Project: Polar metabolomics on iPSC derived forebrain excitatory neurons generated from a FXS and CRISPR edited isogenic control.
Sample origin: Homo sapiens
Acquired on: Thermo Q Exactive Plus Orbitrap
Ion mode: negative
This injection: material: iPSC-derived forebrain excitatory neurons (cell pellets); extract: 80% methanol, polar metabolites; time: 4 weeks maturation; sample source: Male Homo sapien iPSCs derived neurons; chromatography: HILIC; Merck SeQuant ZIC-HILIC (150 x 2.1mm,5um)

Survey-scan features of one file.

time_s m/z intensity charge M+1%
198 255.100 1.6e5 - -
198 113.034 1.3e5 - -
198 158.054 1.2e5 - -
198 172.051 1.1e5 - -
198 119.043 1.1e5 - -
198 176.020 1.0e5 - -
198 147.055 9.6e4 - -
198 214.109 8.2e4 - -
198 123.066 8.0e4 - -
198 227.068 8.0e4 - -
198 137.071 7.9e4 - -
198 76.987 7.4e4 - -
198 146.046 7.0e4 - -
198 149.082 6.8e4 - -
198 226.085 6.4e4 - -
198 72.942 6.4e4 - -
198 224.057 5.6e4 - -
198 216.052 5.4e4 - -
198 126.030 5.4e4 - -
198 276.100 5.4e4 - -
198 245.116 4.7e4 - -
198 92.974 4.7e4 - -
198 179.093 4.7e4 - -
198 228.100 4.6e4 - -
198 149.071 4.5e4 - -
198 256.084 4.2e4 - -
198 153.066 4.2e4 - -
198 256.095 3.9e4 - -
198 305.127 3.7e4 - -
198 172.957 3.5e4 - -
198 278.858 3.3e4 - -
198 291.112 3.3e4 - -
198 283.095 3.2e4 - -
198 261.089 3.2e4 - -
198 265.085 3.9e4 - -
199 128.927 2.0e5 - -
199 224.023 1.1e5 - -
199 84.027 1.0e5 - -
199 352.041 9.9e4 - -
199 160.070 9.6e4 - -
199 267.100 9.5e4 - -
199 84.019 8.6e4 - -
199 128.978 7.6e4 - -
199 197.057 6.4e4 - -
199 155.045 5.6e4 - -
199 119.048 4.9e4 - -
199 107.049 4.3e4 - -
199 235.083 3.7e4 - -
200 375.031 9.3e4 - -
200 128.884 7.4e4 - -
200 238.093 3.4e4 - -
202 128.938 2.1e5 - -
202 130.936 1.5e5 - -
202 486.140 5.4e4 1 17
202 164.890 4.2e4 - -
202 357.062 3.8e4 - -
203 172.070 1.3e5 - -
203 72.992 1.1e5 - -
203 152.985 7.3e4 - -
203 186.041 6.6e4 - -
203 215.105 5.9e4 - -
203 175.025 5.7e4 - -
203 185.154 4.5e4 - -
203 111.008 4.2e4 - -
203 228.052 3.5e4 - -
203 141.091 3.3e4 - -
206 126.940 1.6e5 - -
206 186.113 4.1e4 - -
208 117.020 2.2e5 - -
208 131.043 9.1e4 - -
208 106.043 7.5e4 - -
208 199.081 5.8e4 - -
208 794.556 5.4e4 - -
208 188.082 5.0e4 - -
208 93.027 5.0e4 - -
208 139.061 4.6e4 - -
208 188.046 4.3e4 - -
208 132.867 3.2e4 - -
209 124.990 9.0e4 - -
209 106.036 8.6e4 - -
209 170.081 7.9e4 - -
209 192.077 5.7e4 - -
209 103.029 5.2e4 - -
209 131.060 5.0e4 - -
209 92.974 4.2e4 - -
209 136.039 3.8e4 - -
211 176.093 5.3e4 - -
212 99.007 1.3e5 - -
212 146.046 7.5e4 - -
212 106.037 7.4e4 - -
212 141.066 7.1e4 - -
212 220.084 6.6e4 - -
212 206.068 5.1e4 - -
212 78.958 5.1e4 - -
212 168.041 4.9e4 - -
212 205.109 3.2e4 - -
214 217.084 8.1e4 - -
214 207.088 6.6e4 - -
214 109.051 6.4e4 - -
214 72.008 6.2e4 - -
